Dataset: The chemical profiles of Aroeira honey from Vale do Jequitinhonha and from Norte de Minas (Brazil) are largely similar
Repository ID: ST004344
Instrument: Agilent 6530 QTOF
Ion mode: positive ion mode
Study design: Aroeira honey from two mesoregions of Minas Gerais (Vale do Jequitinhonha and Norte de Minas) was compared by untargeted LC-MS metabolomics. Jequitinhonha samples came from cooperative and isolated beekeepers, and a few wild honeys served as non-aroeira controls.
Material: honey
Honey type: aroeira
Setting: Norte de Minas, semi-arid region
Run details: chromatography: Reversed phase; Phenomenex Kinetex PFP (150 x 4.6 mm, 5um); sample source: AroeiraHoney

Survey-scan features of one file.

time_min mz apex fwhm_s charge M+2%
1.17 135.927 2.2e3 2 - -
1.18 279.160 2.3e3 45 - -
1.18 165.901 1.8e3 6 - -
1.18 124.039 1.3e3 5 - -
1.18 129.950 1.3e3 2 - -
1.19 263.235 1.1e3 7 - -
1.20 161.060 2.8e3 19 - -
1.21 127.039 3.5e3 17 - -
1.21 122.054 1.9e3 9 - -
1.21 135.080 1.2e3 5 - -
1.21 331.319 1.2e3 6 - -
1.21 203.053 3.7e3 53 - -
1.21 129.055 1.5e3 31 - -
1.21 244.943 1.4e3 7 - -
1.22 167.034 2.1e3 16 - -
1.22 115.039 1.6e3 5 - -
1.22 392.288 1.5e3 32 - -
1.25 110.009 1.4e3 17 - -
1.25 382.147 1.2e3 9 - -
1.25 441.798 1.0e3 4 - -
1.26 250.086 1.9e3 16 - -
1.26 109.101 1.4e3 11 - -
1.26 544.417 1.1e3 14 - -
1.27 419.316 1.8e3 31 - -
1.27 105.034 1.5e3 9 - -
1.27 447.347 1.4e3 10 - -
1.27 179.070 1.3e3 15 - -
1.31 331.323 1.1e3 5 - -
1.33 371.316 1.2e3 21 - -
1.35 149.059 1.7e3 6 - -
1.35 110.071 1.7e3 20 - -
1.36 132.002 9.8e2 19 - -
1.37 111.044 1.4e3 32 - -
1.39 527.390 1.0e3 14 1 -
1.42 142.906 1.2e3 14 - -
1.43 138.964 3.5e3 58 - -
1.43 174.991 9.8e2 11 - -
1.44 244.942 1.7e3 31 - -
1.44 125.928 1.2e3 3 - -
1.45 122.097 2.6e3 4 - -
1.45 109.944 2.0e3 4 - -
1.46 113.060 1.4e3 6 - -
1.48 106.972 1.1e3 7 - -
1.48 118.086 2.7e3 39 - -
1.50 116.930 1.1e3 21 - -
1.52 120.907 1.2e3 9 - -
1.53 329.171 1.1e3 6 - -
1.55 414.271 1.6e3 8 - -
1.57 393.298 1.6e3 23 - -
1.57 234.151 1.0e3 4 - -
1.57 101.060 9.8e2 4 - -
1.59 122.096 2.2e3 3 - -
1.61 419.319 1.3e3 16 - -
1.61 207.032 1.0e3 3 - -
1.62 142.905 1.0e3 9 - -
1.63 110.071 2.0e3 21 - -
1.64 179.069 1.3e3 6 - -
1.64 371.312 1.2e3 4 - -
1.65 198.931 1.6e3 19 - -
1.66 250.088 1.3e3 5 - -
1.71 198.928 1.1e3 8 - -
1.71 371.316 9.9e2 11 - -
1.72 149.058 2.0e3 4 - -
1.74 381.145 2.9e3 55 - -
1.74 232.133 2.2e3 43 - -
1.74 250.086 1.0e3 6 - -
1.75 179.069 1.1e3 4 - -
1.75 441.802 1.0e3 20 - -
1.77 116.931 1.6e3 6 - -
1.79 392.290 1.3e3 19 - -
1.79 297.239 1.1e3 15 - -
1.79 353.300 1.0e3 8 - -
1.80 441.297 1.1e3 19 - -
1.82 149.062 1.5e3 6 - -
1.82 234.152 1.0e3 5 - -
1.83 241.944 2.0e3 64 - -
1.85 118.919 3.9e3 59 - -
1.86 250.087 1.2e3 14 - -
1.89 152.980 1.4e3 34 - -
1.89 127.072 1.3e3 10 - -
1.89 120.907 1.1e3 13 - -
1.90 240.943 2.4e3 63 - -
1.90 129.101 1.1e3 12 - -
1.91 142.906 1.2e3 16 - -
1.91 152.903 1.8e3 13 - -
1.91 122.055 1.2e3 11 - -
1.94 104.010 1.7e3 18 - -
1.94 158.005 1.3e3 5 - -
1.95 273.186 1.3e3 3 - -
1.95 297.241 1.3e3 5 - -
1.95 441.806 1.2e3 5 - -
1.95 329.174 1.1e3 11 - -
1.95 135.081 1.0e3 5 - -
1.96 121.029 3.1e3 11 - -
1.96 122.096 2.5e3 5 - -
1.96 122.968 2.1e3 10 - -
1.96 109.944 1.4e3 6 - -
1.97 113.060 1.5e3 6 - -
1.97 140.957 2.4e3 51 - -
1.97 393.296 1.8e3 11 1 -
1.97 109.102 1.3e3 5 - -
1.97 105.034 1.2e3 9 - -
1.97 179.071 1.2e3 13 - -
1.97 193.930 1.1e3 6 - -
2.00 280.163 1.0e3 6 - -
2.01 244.942 1.6e3 21 - -
2.03 152.980 1.3e3 18 - -
2.03 134.943 1.3e3 7 - -
2.03 124.040 9.8e2 5 - -
2.04 107.085 1.4e3 3 - -
2.07 100.956 2.3e3 7 - -
2.07 143.969 1.5e3 5 - -
2.08 166.959 3.5e3 6 - -
2.08 101.977 2.9e3 4 - -
2.08 112.972 2.8e3 4 - -
2.08 204.887 1.7e3 3 - -
2.08 129.003 1.5e3 4 - -
2.08 104.939 1.4e3 5 - -
2.08 174.966 1.0e3 4 - -
2.08 164.901 9.9e2 4 - -
2.09 174.931 4.0e3 3 - -
2.09 146.959 3.2e3 4 - -
2.09 180.901 2.3e3 3 - -
2.09 188.911 2.0e3 3 - -
2.09 168.895 2.0e3 3 - -
2.09 249.044 1.9e3 4 - -
2.09 143.055 1.8e3 3 - -
2.09 179.903 1.8e3 3 - -
2.09 155.021 1.8e3 4 - -
2.09 173.935 1.4e3 2 - -
2.09 214.914 1.4e3 4 - -
2.09 166.893 1.2e3 3 - -
2.09 162.905 1.0e3 2 - -
2.10 181.903 3.0e3 3 - -
2.10 393.298 1.8e3 12 - -
2.10 154.909 1.7e3 4 - -
2.10 122.950 1.5e3 6 - -
2.10 174.871 1.1e3 3 - -
2.10 192.934 1.0e3 6 - -
2.10 239.017 1.0e3 3 - -
2.11 161.979 2.0e3 7 - -
2.11 167.895 1.4e3 3 - -
2.11 128.023 1.2e3 3 - -
2.11 196.918 9.9e2 5 - -
2.11 297.239 9.8e2 6 - -
2.12 141.959 1.3e3 28 - -
2.12 265.026 1.2e3 6 - -
2.12 134.941 1.2e3 7 - -
2.12 234.148 1.0e3 20 - -
2.13 104.008 1.3e3 15 - -
2.13 110.976 1.1e3 6 - -
2.13 126.970 1.0e3 7 - -
2.14 149.060 1.4e3 6 - -
2.14 216.124 1.1e3 9 - -
2.15 140.958 1.6e3 3 - -
2.17 203.052 3.1e3 6 - -
2.18 122.967 1.4e3 6 - -
2.21 565.347 1.5e3 7 - -
2.21 579.363 1.3e3 6 1 -
2.23 320.868 2.0e3 3 - -
2.23 313.212 1.1e3 6 - -
2.23 254.815 9.8e2 4 - -
2.24 258.899 3.8e3 3 - -
2.24 190.912 3.2e3 3 - -
2.24 276.871 3.0e3 3 - -
2.24 319.117 1.4e3 3 - -
2.24 116.890 1.2e3 3 - -
2.24 331.132 1.0e3 6 - -
2.24 266.843 4.1e3 3 - -
2.24 426.821 3.4e3 4 - -
2.24 280.820 3.1e3 3 - -
2.24 336.843 2.9e3 3 - -
2.24 292.846 2.9e3 3 - -
2.24 494.810 2.5e3 3 - -
2.24 282.815 2.5e3 3 - -
2.24 122.097 2.3e3 3 - -
2.24 442.798 2.2e3 3 - -
2.24 510.784 2.2e3 2 - -
2.24 526.759 1.9e3 2 - -
2.24 208.885 1.7e3 2 - -
2.24 342.860 1.7e3 2 - -
2.24 500.757 1.4e3 3 - -
2.24 432.765 1.4e3 2 - -
2.24 516.730 1.3e3 2 - -
2.24 359.157 1.2e3 3 - -
2.24 416.795 1.1e3 3 - -
2.24 584.717 1.0e3 2 - -
2.26 212.851 2.5e3 4 - -
2.26 321.203 2.1e3 3 - -
2.26 326.816 1.0e3 3 - -
2.27 409.272 2.8e3 7 1 -
2.27 345.147 1.5e3 6 - -
2.28 457.273 2.6e3 5 1 -
2.28 202.067 1.4e3 2 - -
2.28 369.278 1.1e3 7 - -
2.29 175.119 1.3e3 2 - -
2.30 282.109 3.1e3 7 - -
2.30 162.077 2.4e3 5 - -
2.30 156.077 2.0e3 4 - -
2.30 176.091 2.0e3 4 - -
